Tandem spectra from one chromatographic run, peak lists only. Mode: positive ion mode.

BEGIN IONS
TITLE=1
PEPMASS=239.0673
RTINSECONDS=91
101.0229 78
106.0104 49
115.0137 70
128.9853 51
147.0119 100
156.0178 82
156.9804 66
174.9905 98
193.0014 94
221.0327 88
END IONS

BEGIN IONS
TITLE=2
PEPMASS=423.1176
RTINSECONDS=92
149.0117 5
185.0121 22
203.0225 52
221.0323 100
222.0375 6
239.0429 15
249.0272 7
277.0587 83
278.0641 8
331.0723 9
END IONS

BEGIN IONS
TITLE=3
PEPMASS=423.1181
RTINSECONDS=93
149.0121 6
185.0115 28
203.0215 57
221.0328 100
222.0367 9
239.0431 14
249.0269 8
277.0589 77
278.0618 11
331.0702 8
END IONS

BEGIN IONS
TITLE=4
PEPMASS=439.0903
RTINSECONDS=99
164.9834 100
173.9948 13
175.0043 18
193.0152 53
218.9925 17
219.0309 14
232.0033 12
246.9900 22
293.0307 84
311.0397 13
END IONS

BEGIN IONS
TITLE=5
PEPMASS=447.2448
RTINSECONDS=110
72.0807 10
86.0947 10
165.0531 11
201.1225 100
202.1272 10
203.1063 9
219.1322 13
229.1168 21
247.1292 17
265.1385 19
END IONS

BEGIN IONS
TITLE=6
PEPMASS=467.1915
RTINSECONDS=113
139.0368 5
153.0179 8
221.0329 11
243.0831 24
244.0864 13
245.0857 5
259.0585 8
303.0479 100
304.0533 18
467.1892 40
END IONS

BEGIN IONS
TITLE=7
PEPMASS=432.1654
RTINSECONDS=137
123.0417 15
147.0420 9
153.0550 10
165.0544 100
166.0580 7
203.1016 27
317.1017 50
318.1038 12
319.1123 7
429.2043 7
END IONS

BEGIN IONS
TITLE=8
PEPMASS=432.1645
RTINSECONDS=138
123.0427 12
147.0420 8
153.0558 8
165.0537 100
166.0552 7
203.1016 19
207.0637 9
317.1015 49
318.1042 8
429.2045 8
END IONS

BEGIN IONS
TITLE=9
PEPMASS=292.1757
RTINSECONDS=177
123.0426 66
139.0385 100
140.0395 8
143.0497 9
147.0435 36
161.0584 13
165.0534 9
200.1276 30
207.0658 21
256.1532 19
END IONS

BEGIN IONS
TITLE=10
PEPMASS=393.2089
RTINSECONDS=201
84.0819 5
120.0802 6
129.1015 8
136.0730 11
165.0532 7
229.1519 10
393.2088 100
END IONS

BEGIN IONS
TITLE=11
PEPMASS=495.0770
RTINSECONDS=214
165.0544 7
178.1326 7
244.1223 5
247.0942 5
262.1293 5
288.0590 5
319.0454 100
320.0472 21
331.0810 79
332.0857 18
END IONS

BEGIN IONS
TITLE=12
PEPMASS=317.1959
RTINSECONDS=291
105.0338 39
126.0908 16
135.1110 5
147.1160 13
149.0595 100
165.1219 6
174.9905 13
175.1134 7
192.9977 8
263.0684 5
END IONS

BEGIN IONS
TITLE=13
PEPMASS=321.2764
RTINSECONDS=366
127.0725 7
139.0739 8
209.1502 100
210.1545 16
227.0034 3
321.2730 10
END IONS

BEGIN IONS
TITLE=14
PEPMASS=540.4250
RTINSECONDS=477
102.0900 8
123.1179 18
270.3142 9
283.2261 4
283.2632 46
284.2696 9
340.3222 100
341.3250 25
367.3489 4
540.4271 32
END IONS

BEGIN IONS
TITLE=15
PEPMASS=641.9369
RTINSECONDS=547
447.2960 8
641.9370 100
END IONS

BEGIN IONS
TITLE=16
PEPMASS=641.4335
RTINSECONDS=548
389.2497 8
505.3411 5
641.4321 100
END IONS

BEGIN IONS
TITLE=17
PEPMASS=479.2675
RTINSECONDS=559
479.2684 100
END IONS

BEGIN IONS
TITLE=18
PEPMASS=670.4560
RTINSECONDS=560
389.2388 5
447.2939 5
563.3835 4
622.0295 11
670.4572 100
END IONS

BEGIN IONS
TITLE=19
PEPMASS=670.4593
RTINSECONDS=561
622.0316 12
623.0275 5
670.4527 100
END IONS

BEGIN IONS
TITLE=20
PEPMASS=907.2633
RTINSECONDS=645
225.0424 25
239.0937 76
299.0598 60
355.0687 100
356.0692 32
357.0671 31
359.0279 51
415.0370 24
429.0887 92
430.0895 39
END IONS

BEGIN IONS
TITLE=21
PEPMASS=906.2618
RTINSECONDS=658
239.0948 57
299.0614 54
355.0712 100
356.0725 37
359.0283 49
429.0896 86
430.0904 36
902.6212 45
903.1251 65
903.6227 40
END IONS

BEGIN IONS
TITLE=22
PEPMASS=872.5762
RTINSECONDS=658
87.0423 5
190.9005 18
365.1116 5
417.2552 6
475.2826 5
533.3327 6
591.3688 5
649.4096 5
707.4598 4
872.5762 100
END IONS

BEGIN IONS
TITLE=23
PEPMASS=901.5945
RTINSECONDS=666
87.0438 7
167.0558 4
355.0686 7
417.2469 5
429.0866 5
533.3307 5
649.4208 6
707.4464 6
765.5042 4
901.5981 100
END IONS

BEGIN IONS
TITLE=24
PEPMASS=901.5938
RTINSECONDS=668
87.0456 4
200.1221 7
429.0909 4
591.3732 5
707.4535 9
765.5004 4
823.5363 6
899.1235 6
899.6213 4
901.5991 100
END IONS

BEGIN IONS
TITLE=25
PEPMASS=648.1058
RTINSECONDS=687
337.0623 3
337.1053 45
338.1052 6
533.3283 3
563.3895 4
621.4124 3
648.1052 100
END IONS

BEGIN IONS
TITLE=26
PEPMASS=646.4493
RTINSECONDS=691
203.0533 31
337.1086 100
452.7832 21
632.0876 28
632.4081 31
632.7474 24
END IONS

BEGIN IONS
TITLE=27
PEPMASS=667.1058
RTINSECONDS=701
311.2945 4
337.1106 5
591.3726 5
651.7689 5
667.1036 100
END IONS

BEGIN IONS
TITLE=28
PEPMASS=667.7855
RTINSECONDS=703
389.2502 4
409.2651 7
438.2838 4
452.2935 4
467.3044 4
621.4185 4
649.4117 6
651.7735 6
665.5526 4
667.7878 100
END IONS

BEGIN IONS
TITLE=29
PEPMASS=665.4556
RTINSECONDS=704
135.0023 65
136.0614 75
158.9632 59
380.7472 52
389.2534 100
417.2467 57
475.2873 61
510.8244 53
651.4434 91
651.7786 99
END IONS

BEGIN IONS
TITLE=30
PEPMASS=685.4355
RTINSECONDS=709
685.2746 1
685.4353 100
END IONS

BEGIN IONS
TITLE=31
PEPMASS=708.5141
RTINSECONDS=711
203.0539 27
439.2104 13
495.2686 84
496.2701 24
551.3314 78
552.3307 37
607.3917 100
608.3979 29
663.4545 98
664.4568 37
END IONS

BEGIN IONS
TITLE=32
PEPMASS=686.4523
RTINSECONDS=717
198.0916 3
380.2487 5
423.2659 6
467.3039 4
475.2829 6
591.3601 3
649.4080 3
670.7846 8
671.1228 3
686.4509 100
END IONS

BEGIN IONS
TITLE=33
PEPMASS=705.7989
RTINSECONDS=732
132.9866 5
184.9772 5
203.0544 7
337.0952 5
475.2859 5
533.3295 7
649.4073 7
690.4689 8
690.7913 5
705.7982 100
END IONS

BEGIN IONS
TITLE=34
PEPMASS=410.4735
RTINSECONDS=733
184.9814 12
410.4735 100
END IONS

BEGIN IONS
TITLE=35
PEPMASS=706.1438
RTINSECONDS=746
226.9519 11
365.1415 8
554.8737 7
563.3884 8
706.1437 100
END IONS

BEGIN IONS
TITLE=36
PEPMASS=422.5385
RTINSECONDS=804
98.9760 25
112.9865 16
131.0015 86
149.0107 100
167.0051 13
167.0235 32
333.9469 14
393.9687 20
413.9773 14
END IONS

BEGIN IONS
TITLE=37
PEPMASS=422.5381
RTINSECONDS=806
98.9725 14
131.0002 72
149.0127 100
167.0214 22
248.9144 13
377.0125 13
393.9777 26
END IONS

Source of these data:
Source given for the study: food metagenome
Acquired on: maXis
Preparation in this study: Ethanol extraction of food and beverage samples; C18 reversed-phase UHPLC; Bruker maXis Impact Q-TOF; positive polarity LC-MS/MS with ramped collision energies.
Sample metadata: material: food and beverage; extract: ethanol; method: C18 RP-UHPLC, Bruker maXis Impact Q-TOF, positive mode LC-MS/MS
Study: Global Foodomics dataset 3500
Tags: food
